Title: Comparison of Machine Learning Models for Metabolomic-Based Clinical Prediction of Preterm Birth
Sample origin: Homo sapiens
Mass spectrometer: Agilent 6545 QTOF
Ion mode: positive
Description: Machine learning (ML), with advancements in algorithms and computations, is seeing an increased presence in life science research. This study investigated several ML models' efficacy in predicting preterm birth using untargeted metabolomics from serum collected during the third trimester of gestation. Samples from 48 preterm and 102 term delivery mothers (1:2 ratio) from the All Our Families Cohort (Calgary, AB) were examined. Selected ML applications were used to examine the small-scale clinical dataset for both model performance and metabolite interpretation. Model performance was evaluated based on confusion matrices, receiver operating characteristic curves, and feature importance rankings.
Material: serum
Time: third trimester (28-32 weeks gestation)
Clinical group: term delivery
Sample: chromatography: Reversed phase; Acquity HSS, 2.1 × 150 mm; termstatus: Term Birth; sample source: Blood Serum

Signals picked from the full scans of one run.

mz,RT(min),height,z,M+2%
291.646,9.60,1.2e3,2,-
377.192,9.60,6.7e2,-,-
383.166,9.60,5.6e2,-,-
462.292,9.61,5.7e2,-,-
347.160,9.61,8.8e2,-,-
168.577,9.61,7.0e2,-,-
481.276,9.63,8.8e2,-,-
252.127,9.63,4.8e2,-,-
359.218,9.64,3.4e3,1,-
547.284,9.64,9.3e2,-,-
485.309,9.64,7.0e2,-,-
284.331,9.64,6.9e2,-,-
439.236,9.64,6.7e2,-,-
367.173,9.64,5.0e2,-,-
258.624,9.64,1.5e3,2,-
335.218,9.64,1.2e3,-,-
285.101,9.64,1.0e3,-,-
313.097,9.64,8.2e2,-,-
311.127,9.64,7.8e2,-,-
367.208,9.64,7.2e2,-,-
548.278,9.64,7.0e2,-,-
361.232,9.64,6.3e2,-,-
475.227,9.64,5.4e2,-,-
500.274,9.65,2.6e3,1,-
179.107,9.65,2.2e3,-,-
363.177,9.65,1.9e3,1,-
339.250,9.65,1.2e3,-,-
235.169,9.65,8.3e2,-,-
605.386,9.65,7.9e2,-,-
448.289,9.65,6.2e2,-,-
291.231,9.65,3.9e3,1,-
123.044,9.65,8.6e2,-,-
437.300,9.65,6.6e2,-,-
677.442,9.65,6.2e2,-,-
137.060,9.65,5.1e2,-,-
597.898,9.65,4.9e2,-,-
572.435,9.66,9.9e2,-,-
600.877,9.66,7.1e2,-,-
425.214,9.66,5.9e2,-,-
267.175,9.66,5.4e2,-,-
439.277,9.67,3.9e3,2,-
423.198,9.67,6.1e2,-,-
271.137,9.67,5.7e2,-,-
524.273,9.67,1.3e3,-,-
436.799,9.67,1.3e3,-,-
270.623,9.67,7.9e2,-,-
600.376,9.68,9.9e2,-,-
578.864,9.68,9.3e2,2,-
321.239,9.68,5.2e2,-,-
347.218,9.68,1.8e3,-,-
293.150,9.69,9.9e2,-,-
575.885,9.69,5.7e2,-,-
140.068,9.70,1.8e3,-,-
855.563,9.70,8.9e2,-,-
303.646,9.70,5.0e2,-,-
568.337,9.71,3.0e3,1,-
590.320,9.71,2.6e3,1,-
288.633,9.71,2.3e3,-,-
200.201,9.71,1.8e3,-,-
627.298,9.71,1.5e3,-,-
604.291,9.71,1.3e3,1,-
558.293,9.71,1.1e3,-,-
600.278,9.71,8.1e2,1,-
548.299,9.71,7.2e2,2,-
619.256,9.71,6.3e2,1,-
576.386,9.71,5.2e2,-,-
621.280,9.71,5.2e2,-,-
287.131,9.72,1.6e3,-,-
287.633,9.72,1.5e3,2,-
578.363,9.72,1.4e3,-,-
801.986,9.72,1.3e3,2,-
550.302,9.72,5.5e2,-,-
610.307,9.72,2.3e3,1,-
811.537,9.72,1.6e3,-,-
289.631,9.72,1.1e3,2,-
798.977,9.72,6.6e2,2,-
546.796,9.72,6.5e2,2,-
813.986,9.73,6.0e2,2,-
289.134,9.73,8.8e2,-,-
523.346,9.73,7.9e2,-,-
972.575,9.73,7.4e2,1,-
559.295,9.73,5.7e2,-,-
551.312,9.74,1.5e3,2,-
305.136,9.74,6.6e2,-,-
300.633,9.74,6.4e2,-,-
265.143,9.74,6.3e2,-,-
299.218,9.74,5.7e2,-,-
812.540,9.75,5.9e2,-,-
628.297,9.75,5.5e2,-,-
281.643,9.75,5.0e2,-,-
368.193,9.77,4.9e2,-,-
233.192,9.77,6.2e2,-,-
219.196,9.78,1.9e3,-,-
236.221,9.78,9.6e2,-,-
417.765,9.78,1.5e3,2,-
326.377,9.78,1.2e3,-,-
255.175,9.78,7.0e2,-,-
414.786,9.79,1.1e3,2,-
291.192,9.79,1.1e3,-,-
339.192,9.79,8.3e2,-,-
